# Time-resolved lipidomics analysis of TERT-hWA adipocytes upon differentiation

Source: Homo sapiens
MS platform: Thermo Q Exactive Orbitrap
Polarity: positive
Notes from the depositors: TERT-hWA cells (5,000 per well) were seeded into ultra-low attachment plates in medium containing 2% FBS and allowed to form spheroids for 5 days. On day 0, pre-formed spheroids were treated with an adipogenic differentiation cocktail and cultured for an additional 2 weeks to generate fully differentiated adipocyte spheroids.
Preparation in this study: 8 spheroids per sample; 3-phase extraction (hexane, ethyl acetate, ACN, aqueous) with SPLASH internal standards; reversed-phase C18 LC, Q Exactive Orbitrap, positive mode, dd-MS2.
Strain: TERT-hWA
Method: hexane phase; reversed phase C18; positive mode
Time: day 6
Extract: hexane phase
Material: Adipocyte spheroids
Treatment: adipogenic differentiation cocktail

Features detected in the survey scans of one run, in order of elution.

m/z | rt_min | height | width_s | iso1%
585.4500 | 31.56 | 6.2e4 | 133 | -
280.1757 | 31.56 | 5.8e4 | 26 | -
273.1391 | 31.56 | 5.5e4 | 40 | -
534.8634 | 31.60 | 1.3e5 | 429 | -
352.9833 | 31.60 | 1.0e5 | 300 | -
255.1212 | 31.60 | 8.5e4 | 582 | -
468.8156 | 31.60 | 7.5e4 | 596 | -
538.1462 | 31.60 | 6.3e4 | 371 | -
787.8426 | 31.60 | 6.0e4 | 21 | -
568.3252 | 31.60 | 5.4e4 | 26 | -
365.1575 | 31.60 | 5.0e4 | 19 | -
469.3299 | 31.65 | 1.2e5 | 644 | -
369.2977 | 31.65 | 5.8e4 | 29 | -
684.8041 | 31.69 | 7.7e4 | 212 | -
332.8972 | 31.69 | 7.2e4 | 85 | -
588.5531 | 31.69 | 5.6e4 | 95 | -
288.2172 | 31.69 | 5.4e4 | 11 | -
606.7880 | 31.69 | 5.3e4 | 26 | -
327.1785 | 31.73 | 1.1e5 | 708 | -
307.1520 | 31.73 | 5.7e4 | 72 | -
349.0605 | 31.78 | 1.6e5 | 313 | -
553.1984 | 31.78 | 8.4e4 | 574 | -
752.7917 | 31.78 | 6.9e4 | 162 | -
429.3194 | 31.78 | 6.1e4 | 58 | -
399.2499 | 31.78 | 5.7e4 | 58 | -
468.8729 | 31.78 | 5.5e4 | 66 | -
306.9435 | 31.82 | 1.3e5 | 384 | -
351.1783 | 31.82 | 6.7e4 | 544 | -
286.2017 | 31.82 | 6.5e4 | 539 | -
350.9875 | 31.87 | 2.6e5 | 593 | -
439.3830 | 31.87 | 1.7e5 | 1134 | -
279.1210 | 31.87 | 6.9e4 | 488 | -
536.8036 | 31.87 | 6.3e4 | 66 | -
326.2544 | 31.87 | 5.3e4 | 24 | -
311.1470 | 31.91 | 2.1e5 | 596 | -
682.8072 | 31.91 | 1.3e5 | 191 | -
420.9687 | 31.91 | 1.1e5 | 233 | -
626.2125 | 31.91 | 7.1e4 | 561 | -
830.8076 | 31.91 | 5.4e4 | 34 | -
359.8593 | 31.91 | 5.1e4 | 27 | -
454.2935 | 31.96 | 8.5e4 | 257 | -
258.1705 | 31.96 | 7.1e4 | 270 | -
337.1626 | 31.96 | 7.0e4 | 550 | -
372.0662 | 31.96 | 6.3e4 | 13 | -
416.3742 | 31.96 | 4.8e4 | 11 | -
685.4366 | 32.00 | 1.9e5 | 590 | -
269.2479 | 32.00 | 1.7e5 | 910 | -
325.1628 | 32.00 | 1.3e5 | 590 | -
253.1420 | 32.00 | 1.2e5 | 606 | -
498.4007 | 32.00 | 7.8e4 | 170 | -
289.1776 | 32.00 | 6.1e4 | 72 | -
272.2225 | 32.00 | 5.7e4 | 90 | -
268.1992 | 32.00 | 5.2e4 | 27 | -
265.1422 | 32.04 | 9.9e4 | 601 | -
310.2230 | 32.04 | 7.2e4 | 35 | -
304.2124 | 32.04 | 5.2e4 | 40 | -
524.3961 | 32.04 | 5.0e4 | 19 | -
287.1476 | 32.04 | 4.7e4 | 27 | -
394.3014 | 32.09 | 1.2e5 | 244 | -
481.2850 | 32.09 | 8.5e4 | 249 | -
399.2003 | 32.09 | 7.9e4 | 456 | -
886.7686 | 32.09 | 6.5e4 | 42 | -
353.2303 | 32.09 | 5.7e4 | 24 | -
336.1290 | 32.13 | 2.5e5 | 660 | -
554.1767 | 32.13 | 1.3e5 | 950 | -
369.1891 | 32.13 | 1.2e5 | 590 | -
686.4401 | 32.13 | 9.1e4 | 582 | -
306.1914 | 32.13 | 7.8e4 | 708 | -
297.2792 | 32.13 | 6.2e4 | 19 | -
410.9403 | 32.13 | 5.8e4 | 32 | -
352.2337 | 32.13 | 5.6e4 | 50 | -
261.2428 | 32.18 | 1.4e5 | 773 | -
820.7793 | 32.18 | 5.3e4 | 19 | -
567.3220 | 32.22 | 1.4e5 | 281 | -
587.5494 | 32.22 | 1.3e5 | 231 | -
709.8259 | 32.22 | 8.1e4 | 194 | -
738.8256 | 32.22 | 7.5e4 | 117 | -
279.1942 | 32.22 | 4.8e4 | 21 | -
267.1207 | 32.26 | 1.9e5 | 588 | -
385.1544 | 32.26 | 9.1e4 | 318 | -
383.1689 | 32.26 | 8.6e4 | 577 | -
555.4663 | 32.26 | 7.4e4 | 111 | -
562.5207 | 32.26 | 6.9e4 | 90 | -
367.2103 | 32.26 | 6.3e4 | 48 | -
362.2275 | 32.26 | 6.2e4 | 35 | -
310.2004 | 32.26 | 6.1e4 | 16 | -
777.8132 | 32.26 | 6.0e4 | 53 | -
380.2284 | 32.26 | 6.0e4 | 42 | -
301.9884 | 32.26 | 5.9e4 | 19 | -
374.3270 | 32.26 | 5.8e4 | 13 | -
498.4007 | 32.26 | 5.5e4 | 16 | -
348.9905 | 32.31 | 2.5e5 | 593 | -
269.1364 | 32.31 | 2.3e5 | 590 | -
284.9936 | 32.31 | 1.6e5 | 606 | -
313.1625 | 32.31 | 1.6e5 | 598 | -
478.1789 | 32.31 | 9.3e4 | 711 | -
604.7908 | 32.31 | 5.0e4 | 11 | -
336.2384 | 32.31 | 4.8e4 | 11 | -
309.2041 | 32.35 | 2.5e5 | 590 | -
300.2021 | 32.35 | 1.5e5 | 955 | -
559.5184 | 32.35 | 1.3e5 | 212 | -
385.2355 | 32.35 | 1.1e5 | 273 | -
750.7944 | 32.35 | 1.0e5 | 188 | -
832.2423 | 32.35 | 5.5e4 | 45 | -
507.8603 | 32.35 | 5.0e4 | 16 | -
420.2601 | 32.40 | 7.2e4 | 498 | -
288.2172 | 32.40 | 6.0e4 | 27 | -
332.8973 | 32.40 | 5.6e4 | 37 | -
369.2975 | 32.40 | 5.2e4 | 16 | -
386.2330 | 32.40 | 4.8e4 | 16 | -
818.7815 | 32.44 | 7.9e4 | 154 | -
568.3248 | 32.44 | 6.6e4 | 13 | -
563.3712 | 32.44 | 6.1e4 | 66 | -
276.1447 | 32.44 | 5.8e4 | 35 | -
602.8508 | 32.49 | 1.2e5 | 297 | -
641.8385 | 32.49 | 9.5e4 | 236 | -
670.8381 | 32.49 | 8.6e4 | 247 | -
462.1472 | 32.49 | 5.1e4 | 29 | -
311.9294 | 32.53 | 2.3e5 | 252 | -
262.0507 | 32.53 | 1.5e5 | 350 | -
515.8925 | 32.57 | 2.5e5 | 162 | -
896.7973 | 32.57 | 2.3e5 | 13 | -
583.8799 | 32.57 | 2.2e5 | 122 | -
558.8577 | 32.57 | 2.1e5 | 90 | -
612.8795 | 32.57 | 2.0e5 | 138 | -
651.8672 | 32.57 | 2.0e5 | 29 | -
269.2096 | 32.57 | 1.9e5 | 713 | -
680.8672 | 32.57 | 1.7e5 | 24 | -
694.8329 | 32.57 | 1.7e5 | 13 | -
277.9105 | 32.57 | 1.7e5 | 19 | -
719.8545 | 32.57 | 1.6e5 | 21 | -
762.8209 | 32.57 | 1.5e5 | 16 | -
261.1102 | 32.57 | 1.5e5 | 609 | -
1032.7717 | 32.57 | 1.4e5 | 16 | -
311.2562 | 32.57 | 1.4e5 | 284 | -
629.8632 | 32.57 | 1.4e5 | 13 | -
787.8414 | 32.57 | 1.3e5 | 16 | -
399.3085 | 32.57 | 1.2e5 | 24 | -
748.8547 | 32.57 | 1.1e5 | 50 | -
355.2816 | 32.57 | 9.7e4 | 196 | -
855.8278 | 32.57 | 9.1e4 | 16 | -
830.8086 | 32.57 | 9.1e4 | 11 | -
556.9442 | 32.57 | 9.0e4 | 207 | -
271.1899 | 32.57 | 8.0e4 | 604 | -
884.8302 | 32.57 | 7.5e4 | 13 | -
269.0746 | 32.57 | 6.8e4 | 83 | -
941.3218 | 32.62 | 2.7e5 | 8 | -
907.3282 | 32.62 | 2.7e5 | 11 | 140
867.8188 | 32.62 | 2.6e5 | 11 | -
697.8503 | 32.62 | 2.5e5 | 11 | -
669.3723 | 32.62 | 2.5e5 | 8 | -
833.8251 | 32.62 | 2.4e5 | 11 | -
731.8441 | 32.62 | 2.3e5 | 11 | -
935.8061 | 32.62 | 2.2e5 | 8 | -
969.7997 | 32.62 | 2.2e5 | 8 | -
964.7849 | 32.62 | 2.0e5 | 13 | -
901.8124 | 32.62 | 2.0e5 | 8 | -
663.8561 | 32.62 | 1.7e5 | 11 | -
635.3782 | 32.62 | 1.6e5 | 8 | -
257.1363 | 32.62 | 1.5e5 | 27 | -
313.2357 | 32.62 | 1.5e5 | 400 | -
261.1311 | 32.62 | 1.4e5 | 19 | -
457.2777 | 32.62 | 1.4e5 | 27 | -
1071.7799 | 32.62 | 1.3e5 | 8 | -
1003.7926 | 32.62 | 1.2e5 | 8 | -
284.3314 | 32.62 | 1.2e5 | 16 | -
443.3349 | 32.62 | 1.2e5 | 103 | -
413.8854 | 32.62 | 1.2e5 | 13 | -
259.1529 | 32.62 | 1.2e5 | 493 | -
1037.7854 | 32.62 | 1.1e5 | 8 | -
315.1787 | 32.62 | 1.1e5 | 711 | -
816.8424 | 32.62 | 1.0e5 | 16 | -
334.2227 | 32.62 | 1.0e5 | 19 | -
345.8979 | 32.62 | 1.0e5 | 13 | -
270.9780 | 32.62 | 8.8e4 | 13 | -
861.8359 | 32.62 | 8.7e4 | 11 | -
481.8731 | 32.62 | 8.6e4 | 11 | -
759.8526 | 32.62 | 8.4e4 | 8 | -
898.7965 | 32.62 | 8.4e4 | 19 | -
1105.7740 | 32.62 | 7.9e4 | 13 | -
457.3504 | 32.62 | 7.6e4 | 21 | -
429.3194 | 32.62 | 6.7e4 | 19 | -
402.3583 | 32.62 | 6.3e4 | 21 | -
399.1785 | 32.62 | 4.9e4 | 24 | -
744.8449 | 32.66 | 2.4e5 | 13 | 45
710.8513 | 32.66 | 2.3e5 | 8 | -
812.8325 | 32.66 | 2.2e5 | 11 | 54
807.8221 | 32.66 | 2.2e5 | 13 | 38
739.8356 | 32.66 | 2.1e5 | 11 | 31
786.8259 | 32.66 | 2.1e5 | 14 | -
846.8267 | 32.66 | 2.0e5 | 11 | 60
854.8135 | 32.66 | 2.0e5 | 14 | -
880.8197 | 32.66 | 1.9e5 | 11 | 64
875.8103 | 32.66 | 1.7e5 | 14 | 36
778.8386 | 32.66 | 1.7e5 | 11 | 76
914.8150 | 32.66 | 1.7e5 | 11 | 68
943.7971 | 32.66 | 1.6e5 | 11 | -
1016.7963 | 32.66 | 1.5e5 | 11 | -
948.8079 | 32.66 | 1.4e5 | 11 | 94
982.8022 | 32.66 | 1.4e5 | 11 | -
676.8579 | 32.66 | 1.4e5 | 8 | -
1058.7762 | 32.66 | 1.3e5 | 11 | -
922.8009 | 32.66 | 1.3e5 | 14 | 58
1011.7839 | 32.66 | 1.2e5 | 11 | -
977.7905 | 32.66 | 1.1e5 | 11 | -
990.7900 | 32.66 | 1.1e5 | 14 | -
671.8482 | 32.66 | 1.1e5 | 11 | -
1152.7712 | 32.66 | 1.0e5 | 11 | -
264.9286 | 32.66 | 9.8e4 | 11 | -
1118.7786 | 32.66 | 9.2e4 | 11 | -
1079.7728 | 32.66 | 9.2e4 | 11 | -
468.8912 | 32.66 | 8.6e4 | 11 | -
1126.7638 | 32.66 | 8.6e4 | 11 | -
358.2507 | 32.66 | 8.2e4 | 14 | -
536.8785 | 32.66 | 7.1e4 | 11 | -
876.3127 | 32.66 | 6.8e4 | 13 | 93
642.8641 | 32.66 | 5.2e4 | 11 | -
640.8340 | 32.71 | 2.4e5 | 25 | -
708.8210 | 32.71 | 2.1e5 | 22 | -
776.8079 | 32.71 | 2.1e5 | 19 | -
773.8291 | 32.71 | 1.5e5 | 14 | -
909.8035 | 32.71 | 1.3e5 | 8 | -
841.8159 | 32.71 | 1.3e5 | 14 | -
276.1920 | 32.71 | 1.1e5 | 11 | -
705.8424 | 32.71 | 1.1e5 | 14 | -
1048.7575 | 32.71 | 8.5e4 | 14 | -
1084.7821 | 32.71 | 6.7e4 | 11 | -
1116.7440 | 32.71 | 5.6e4 | 14 | -
849.8038 | 32.71 | 5.0e4 | 14 | -
747.8227 | 32.71 | 4.9e4 | 11 | -
1113.7657 | 32.71 | 4.5e4 | 11 | -
271.0332 | 32.75 | 1.8e5 | 33 | -
345.1316 | 32.75 | 3.0e4 | 14 | -
285.0490 | 32.75 | 2.9e4 | 30 | -
252.1601 | 32.80 | 3.8e4 | 33 | -
714.8212 | 32.85 | 4.6e4 | 14 | -
782.8098 | 32.85 | 3.9e4 | 14 | -
850.7972 | 32.85 | 3.4e4 | 11 | -
952.8218 | 32.85 | 2.7e4 | 14 | -
545.8973 | 32.85 | 2.0e4 | 14 | -
306.8953 | 32.89 | 9.4e4 | 22 | -
442.8706 | 32.89 | 9.4e4 | 19 | -
510.8583 | 32.89 | 7.9e4 | 16 | -
374.8829 | 32.89 | 7.6e4 | 19 | -
578.8457 | 32.89 | 6.5e4 | 16 | -
646.8331 | 32.89 | 5.6e4 | 16 | -
308.8908 | 32.89 | 3.7e4 | 19 | -
444.8659 | 32.89 | 3.3e4 | 16 | -
512.8537 | 32.89 | 3.0e4 | 14 | -
376.8783 | 32.89 | 2.9e4 | 16 | -
580.8410 | 32.89 | 2.7e4 | 14 | -
656.8080 | 32.89 | 2.6e4 | 22 | -
409.9219 | 32.89 | 2.1e4 | 19 | -
477.9096 | 32.89 | 1.8e4 | 16 | -
780.8098 | 32.89 | 1.7e4 | 14 | -
437.8751 | 32.89 | 1.7e4 | 22 | -
575.8487 | 32.89 | 1.6e4 | 11 | -
573.8506 | 32.89 | 1.5e4 | 14 | -
832.8228 | 32.89 | 1.4e4 | 14 | -
373.9640 | 32.89 | 1.3e4 | 27 | -
342.9296 | 32.89 | 1.2e4 | 22 | -
272.9451 | 32.94 | 1.1e5 | 41 | 15
266.1017 | 32.94 | 2.3e4 | 30 | -
303.8979 | 32.94 | 2.2e4 | 25 | -
698.7937 | 32.94 | 2.1e4 | 22 | -
652.7899 | 32.94 | 2.0e4 | 16 | -
822.8007 | 32.94 | 1.8e4 | 14 | -
534.8675 | 32.94 | 1.4e4 | 11 | -
358.2230 | 32.94 | 1.1e4 | 112 | -
646.7923 | 32.98 | 4.8e4 | 25 | -
384.8575 | 32.98 | 4.0e4 | 33 | -
714.7789 | 32.98 | 3.9e4 | 17 | -
618.8396 | 32.98 | 3.6e4 | 19 | -
448.8274 | 32.98 | 3.0e4 | 25 | -
380.8397 | 32.98 | 2.7e4 | 47 | -
686.8266 | 32.98 | 2.6e4 | 22 | -
754.8138 | 32.98 | 2.5e4 | 19 | -
696.8478 | 32.98 | 2.4e4 | 22 | -
630.8065 | 32.98 | 2.4e4 | 22 | -
516.8151 | 32.98 | 2.4e4 | 27 | -
850.7526 | 32.98 | 2.3e4 | 14 | -
764.8349 | 32.98 | 2.0e4 | 19 | -
576.8462 | 32.98 | 1.9e4 | 27 | -
918.7409 | 32.98 | 1.9e4 | 11 | -
766.7802 | 32.98 | 1.7e4 | 16 | -
341.9339 | 32.98 | 1.5e4 | 19 | -
902.7523 | 32.98 | 1.4e4 | 14 | -
505.8628 | 32.98 | 1.3e4 | 16 | -
496.8280 | 32.98 | 1.3e4 | 25 | -
370.8783 | 32.98 | 1.1e4 | 14 | -
564.8167 | 32.98 | 1.0e4 | 11 | -
267.2326 | 32.98 | 9.7e3 | 30 | -
254.1396 | 32.98 | 9.7e3 | 22 | -
578.8041 | 33.03 | 6.3e4 | 22 | -
550.8523 | 33.03 | 4.5e4 | 27 | -
628.8601 | 33.03 | 3.4e4 | 25 | -
494.8312 | 33.03 | 3.3e4 | 30 | -
782.7654 | 33.03 | 2.9e4 | 19 | -
562.8191 | 33.03 | 2.9e4 | 25 | -
312.8520 | 33.03 | 2.3e4 | 60 | -
838.7805 | 33.03 | 1.4e4 | 22 | -
906.7646 | 33.03 | 1.3e4 | 16 | -
369.8875 | 33.03 | 1.3e4 | 25 | -
760.7706 | 33.03 | 1.3e4 | 14 | -
302.8919 | 33.03 | 1.3e4 | 46 | -
466.8796 | 33.03 | 1.3e4 | 16 | -
594.7778 | 33.03 | 1.3e4 | 11 | -
276.1449 | 33.03 | 9.2e3 | 65 | -
284.1714 | 33.03 | 8.4e3 | 17 | -
510.8163 | 33.07 | 7.9e4 | 28 | -
414.8779 | 33.07 | 5.3e4 | 33 | 18
482.8652 | 33.07 | 4.2e4 | 27 | -
702.8055 | 33.07 | 2.7e4 | 30 | -
390.8143 | 33.07 | 1.9e4 | 30 | -
692.7831 | 33.07 | 1.9e4 | 19 | -
770.7937 | 33.07 | 1.8e4 | 22 | -
458.8022 | 33.07 | 1.7e4 | 27 | -
720.7370 | 33.07 | 1.4e4 | 17 | -
636.7635 | 33.07 | 1.2e4 | 17 | -
398.8917 | 33.07 | 1.2e4 | 38 | -
718.7781 | 33.07 | 1.1e4 | 19 | -
704.7506 | 33.07 | 1.0e4 | 11 | -
610.1861 | 33.07 | 1.0e4 | 79 | -
828.7569 | 33.07 | 1.0e4 | 11 | -
346.8895 | 33.12 | 6.2e4 | 49 | 16
652.7490 | 33.12 | 1.9e4 | 19 | -
538.8789 | 33.12 | 1.4e4 | 38 | -
776.7501 | 33.12 | 1.3e4 | 30 | -
526.7898 | 33.12 | 1.1e4 | 19 | -
376.8355 | 33.12 | 1.1e4 | 30 | -
280.8988 | 33.12 | 1.1e4 | 41 | -
314.8474 | 33.12 | 1.0e4 | 41 | -
522.7721 | 33.12 | 9.4e3 | 22 | -
262.9163 | 33.12 | 8.4e3 | 27 | -
420.8342 | 33.17 | 2.9e4 | 30 | -
472.7954 | 33.17 | 1.4e4 | 41 | -
454.7837 | 33.17 | 1.3e4 | 36 | -
404.8487 | 33.17 | 1.1e4 | 22 | -
377.8417 | 33.17 | 1.1e4 | 52 | -
268.1406 | 33.17 | 1.0e4 | 19 | -
276.2331 | 33.17 | 9.8e3 | 30 | -
352.8460 | 33.21 | 4.4e4 | 52 | -
270.9717 | 33.21 | 2.6e4 | 65 | -
470.8917 | 33.21 | 1.6e4 | 79 | -
612.8229 | 33.21 | 1.3e4 | 57 | -
472.8363 | 33.21 | 1.1e4 | 19 | -
428.7975 | 33.21 | 1.1e4 | 52 | -
656.7480 | 33.21 | 9.9e3 | 11 | -
680.8108 | 33.21 | 9.1e3 | 14 | -
278.9017 | 33.26 | 5.9e4 | 60 | -
714.7192 | 33.26 | 1.2e4 | 71 | -
348.8868 | 33.26 | 9.8e3 | 22 | -
354.8430 | 33.26 | 8.9e3 | 33 | -
356.1928 | 33.26 | 8.4e3 | 14 | -
698.7362 | 33.26 | 7.8e3 | 16 | -
476.8489 | 33.30 | 1.8e4 | 49 | -
386.7961 | 33.30 | 1.4e4 | 55 | -
408.8600 | 33.30 | 1.3e4 | 27 | -
404.8081 | 33.30 | 1.2e4 | 35 | -
646.7298 | 33.30 | 1.2e4 | 65 | -
398.8128 | 33.30 | 9.8e3 | 16 | -
330.8636 | 33.35 | 3.2e4 | 63 | -
544.8332 | 33.35 | 1.4e4 | 104 | -
550.7876 | 33.35 | 1.2e4 | 101 | -
282.1921 | 33.35 | 9.5e3 | 38 | -
325.8971 | 33.35 | 9.2e3 | 49 | -
419.8431 | 33.35 | 8.0e3 | 38 | -
402.9035 | 33.39 | 2.2e4 | 60 | -
285.8912 | 33.39 | 1.2e4 | 52 | -
251.9407 | 33.39 | 9.7e3 | 33 | -
538.1647 | 33.39 | 9.7e3 | 46 | -
442.8838 | 33.39 | 8.5e3 | 19 | -
334.9157 | 33.44 | 1.5e4 | 76 | -
258.9302 | 33.44 | 1.3e4 | 74 | -
420.9014 | 33.44 | 9.1e3 | 25 | -
278.1972 | 33.44 | 7.0e3 | 11 | -
326.9871 | 33.48 | 8.5e3 | 22 | -
497.8327 | 33.48 | 8.2e3 | 16 | -
618.7759 | 33.53 | 1.0e4 | 84 | -
482.8039 | 33.53 | 9.9e3 | 49 | -
688.6824 | 33.53 | 8.9e3 | 43 | -
566.7707 | 33.57 | 1.5e4 | 95 | -
498.7833 | 33.57 | 1.4e4 | 79 | -
312.1662 | 33.57 | 1.2e4 | 90 | -
568.7149 | 33.57 | 8.7e3 | 41 | -
342.2284 | 33.62 | 9.6e3 | 71 | -
438.3807 | 33.62 | 9.2e3 | 19 | -
316.0028 | 33.62 | 9.0e3 | 19 | -
386.2549 | 33.62 | 8.7e3 | 35 | -
254.1394 | 33.62 | 8.5e3 | 11 | -
640.7115 | 33.62 | 6.8e3 | 16 | -
338.9247 | 33.66 | 1.4e4 | 79 | -
338.2545 | 33.66 | 1.0e4 | 98 | -
389.9467 | 33.66 | 8.8e3 | 46 | -
439.8301 | 33.71 | 1.5e4 | 95 | -
315.9088 | 33.71 | 1.1e4 | 68 | -
638.7024 | 33.71 | 1.1e4 | 76 | -
316.9295 | 33.71 | 1.0e4 | 41 | -
376.8214 | 33.71 | 9.7e3 | 49 | -
578.6906 | 33.71 | 9.2e3 | 68 | -
